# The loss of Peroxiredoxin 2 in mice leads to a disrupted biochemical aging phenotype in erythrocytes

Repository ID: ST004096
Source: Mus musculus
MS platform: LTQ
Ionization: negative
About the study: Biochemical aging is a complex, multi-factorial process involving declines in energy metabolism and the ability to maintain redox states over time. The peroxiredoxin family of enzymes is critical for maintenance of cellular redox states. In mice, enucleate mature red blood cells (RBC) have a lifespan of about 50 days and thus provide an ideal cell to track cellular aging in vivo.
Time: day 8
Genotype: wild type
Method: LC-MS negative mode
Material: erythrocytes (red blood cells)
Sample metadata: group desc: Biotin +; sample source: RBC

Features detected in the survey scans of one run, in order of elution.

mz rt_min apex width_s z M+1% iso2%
747.6 6.24 2.1e3 4 - - -
392.5 6.25 7.9e3 7 - - -
441.2 6.25 6.2e3 4 - - -
907.8 6.25 5.1e3 3 - - -
402.2 6.25 4.9e3 6 - - -
733.5 6.25 3.8e3 3 - - -
794.7 6.25 3.8e3 4 - - -
444.2 6.25 3.7e3 3 - - -
434.5 6.25 3.1e3 3 - - -
240.2 6.25 3.0e3 14 - - -
394.5 6.25 2.8e3 4 - - -
896.4 6.25 2.6e3 8 - - -
457.2 6.25 2.5e3 3 - - -
328.7 6.25 1.2e4 6 - - -
554.6 6.25 1.1e4 4 1 52 -
707.8 6.25 5.3e3 2 - - -
732.9 6.25 5.2e3 8 - - -
374.7 6.25 4.5e3 4 - - -
235.2 6.25 3.6e3 4 - - -
706.9 6.25 3.6e3 5 - - -
588.5 6.25 3.5e3 4 - - -
735.7 6.25 3.3e3 3 - - -
377.2 6.25 3.0e3 3 - - -
306.3 6.25 2.6e3 4 - - -
604.9 6.25 2.6e3 3 - - -
482.8 6.25 2.2e3 4 - - -
859.2 6.26 8.6e3 3 - - -
396.9 6.26 8.2e3 3 - - -
835.7 6.26 7.9e3 2 - - -
193.2 6.26 7.0e3 8 - - -
420.6 6.26 5.6e3 3 - - -
731.5 6.26 5.5e3 5 - - -
694.5 6.26 5.4e3 3 - - -
556.7 6.26 4.6e3 3 - - -
385.5 6.26 4.3e3 8 - - -
692.0 6.26 4.2e3 3 - - -
238.2 6.26 4.1e3 3 - - -
793.9 6.26 3.9e3 7 - - -
414.4 6.26 3.9e3 5 - - -
433.4 6.26 3.2e3 3 - - -
608.7 6.26 3.0e3 3 - - -
361.5 6.26 2.9e3 4 - - -
610.8 6.26 2.8e3 3 - - -
541.8 6.26 2.6e3 3 - - -
748.9 6.26 2.6e3 4 - - -
704.9 6.26 2.2e3 2 - - -
479.2 6.26 2.2e3 4 - - -
715.9 6.26 1.8e3 3 - - -
369.2 6.27 7.1e3 3 1 39 -
520.6 6.27 6.3e3 2 - - -
676.8 6.27 6.2e3 3 - - -
677.7 6.27 6.2e3 3 - - -
508.4 6.27 4.9e3 3 - - -
696.3 6.27 4.8e3 2 - - -
442.8 6.27 4.6e3 5 - - -
736.6 6.27 4.5e3 9 - - -
323.1 6.27 4.2e3 4 - - -
904.8 6.27 3.9e3 3 - - -
585.0 6.27 3.6e3 5 - - -
485.3 6.27 2.1e3 2 - - -
425.2 6.27 1.5e4 2 - - -
720.6 6.27 6.9e3 3 - - -
353.3 6.27 6.7e3 5 - - -
805.9 6.27 6.0e3 2 - - -
174.2 6.27 5.5e3 3 - - -
902.9 6.27 5.3e3 10 - - -
218.2 6.27 5.2e3 4 - - -
310.4 6.27 5.1e3 6 - - -
204.3 6.27 4.7e3 8 - - -
591.7 6.27 3.8e3 2 - - -
810.4 6.27 3.7e3 6 - - -
216.3 6.27 3.6e3 6 - - -
738.5 6.27 2.9e3 6 - - -
596.4 6.27 2.5e3 3 - - -
812.4 6.27 2.1e3 3 - - -
746.6 6.27 2.0e3 3 - - -
329.2 6.28 1.0e4 5 - - -
408.7 6.28 6.4e3 2 - - -
266.6 6.28 3.3e3 8 - - -
929.5 6.28 3.3e3 2 - - -
866.7 6.28 1.8e3 6 - - -
106.0 6.29 1.2e4 2 - - -
330.5 6.29 8.1e3 6 - - -
340.4 6.29 4.2e3 2 - - -
263.2 6.30 2.4e3 10 - - -
294.3 6.30 2.2e3 4 - - -
334.6 6.30 8.2e3 5 - - -
427.7 6.30 3.6e3 3 - - -
454.5 6.30 2.8e3 5 - - -
369.5 6.30 2.5e3 5 - - -
328.0 6.31 5.6e3 3 - - -
429.3 6.31 3.9e3 3 - - -
378.3 6.31 3.4e3 7 - - -
396.5 6.31 2.9e3 2 - - -
376.5 6.31 2.5e3 3 - - -
575.4 6.31 1.7e3 6 - - -
250.6 6.32 9.3e3 13 - - -
432.1 6.32 3.7e3 2 - - -
343.1 6.32 3.5e3 7 - - -
617.5 6.32 2.5e3 3 1 48 -
348.9 6.32 2.4e3 4 - - -
440.6 6.32 7.6e3 8 - - -
356.2 6.32 4.1e3 5 - - -
370.7 6.32 4.0e3 3 - - -
524.2 6.32 4.0e3 4 - - -
217.1 6.32 3.6e3 9 - - -
380.2 6.32 2.8e3 2 - - -
445.1 6.32 2.6e3 4 - - -
390.7 6.32 2.2e3 5 - - -
493.5 6.32 2.0e3 3 - - -
775.6 6.32 1.3e3 3 - - -
469.1 6.32 1.3e3 3 - - -
440.3 6.33 6.3e3 6 - - -
312.4 6.33 5.5e3 5 - - -
416.4 6.33 4.7e3 3 - - -
420.8 6.33 4.3e3 4 - - -
429.8 6.33 2.7e3 7 - - -
489.5 6.33 2.1e3 8 - - -
470.1 6.33 2.1e3 2 - - -
332.6 6.33 2.0e3 3 - - -
484.0 6.33 2.0e3 2 - - -
628.8 6.33 1.9e3 3 - - -
524.6 6.33 1.7e3 4 - - -
324.4 6.33 1.7e3 2 - - -
460.5 6.34 6.7e3 4 - - -
386.7 6.34 4.8e3 4 - - -
287.4 6.34 4.5e3 4 - - -
504.5 6.34 3.9e3 4 - - -
473.7 6.34 3.5e3 1 - - -
484.6 6.34 3.4e3 4 - - -
434.4 6.34 3.3e3 4 - - -
348.1 6.34 3.1e3 3 - - -
236.2 6.34 3.0e3 11 - - -
471.6 6.34 2.8e3 6 - - -
857.1 6.34 2.4e3 4 - - -
443.7 6.34 1.9e3 7 - - -
544.5 6.34 1.8e3 2 - - -
306.4 6.34 1.8e3 4 - - -
491.2 6.34 1.8e3 3 - - -
290.3 6.34 1.8e3 4 - - -
449.6 6.34 1.6e3 3 - - -
822.9 6.34 1.6e3 6 - - -
538.5 6.34 1.5e3 3 - - -
556.4 6.34 1.4e3 8 - - -
535.6 6.34 1.4e3 3 - - -
497.8 6.34 1.4e3 4 - - -
210.1 6.35 1.1e4 6 - - -
356.6 6.35 6.2e3 6 - - -
482.4 6.35 5.0e3 2 - - -
413.4 6.35 3.5e3 10 - - -
387.7 6.35 2.8e3 5 - - -
457.8 6.35 2.7e3 3 - - -
384.7 6.35 2.6e3 5 - - -
289.0 6.35 2.6e3 10 - - -
475.1 6.35 2.5e3 5 - - -
546.3 6.35 2.3e3 4 - - -
611.0 6.35 2.0e3 3 - - -
452.0 6.35 2.0e3 4 - - -
422.7 6.35 1.8e3 3 - - -
505.0 6.35 1.7e3 3 - - -
305.6 6.35 1.6e3 3 - - -
251.0 6.35 9.4e3 6 - - -
353.2 6.35 4.4e3 4 - - -
273.6 6.35 3.5e3 3 - - -
421.7 6.35 2.6e3 3 - - -
376.2 6.35 2.5e3 5 - - -
475.6 6.35 2.5e3 3 - - -
599.8 6.35 2.3e3 3 - - -
467.9 6.35 2.1e3 7 - - -
630.3 6.35 1.6e3 3 - - -
359.9 6.35 1.6e3 5 - - -
674.5 6.35 1.4e3 3 - - -
328.8 6.36 7.9e3 9 - - -
272.8 6.36 6.1e3 7 - - -
372.0 6.36 3.5e3 8 - - -
221.2 6.36 3.4e3 7 - - -
459.9 6.36 2.6e3 6 - - -
350.3 6.36 2.0e3 3 - - -
480.4 6.36 1.8e3 3 - - -
266.0 6.36 1.6e3 3 - - -
335.5 6.36 1.5e3 5 - - -
487.8 6.36 1.5e3 3 - - -
577.3 6.36 1.4e3 6 - - -
707.6 6.36 1.3e3 6 - - -
160.1 6.37 4.8e3 3 - - -
417.3 6.37 3.9e3 3 - - -
288.4 6.37 3.8e3 3 - - -
410.6 6.37 2.5e3 5 - - -
468.8 6.37 2.1e3 3 - - -
824.8 6.37 1.8e3 4 - - -
631.3 6.37 1.6e3 5 - - -
621.5 6.37 1.4e3 4 - - -
403.0 6.37 1.4e3 2 - - -
783.7 6.37 1.3e3 3 - - -
252.5 6.37 1.3e4 8 - - -
258.4 6.37 6.4e3 3 - - -
302.3 6.37 5.6e3 4 - - -
400.3 6.37 5.5e3 4 - - -
338.3 6.37 4.5e3 6 - - -
501.6 6.37 2.9e3 3 - - -
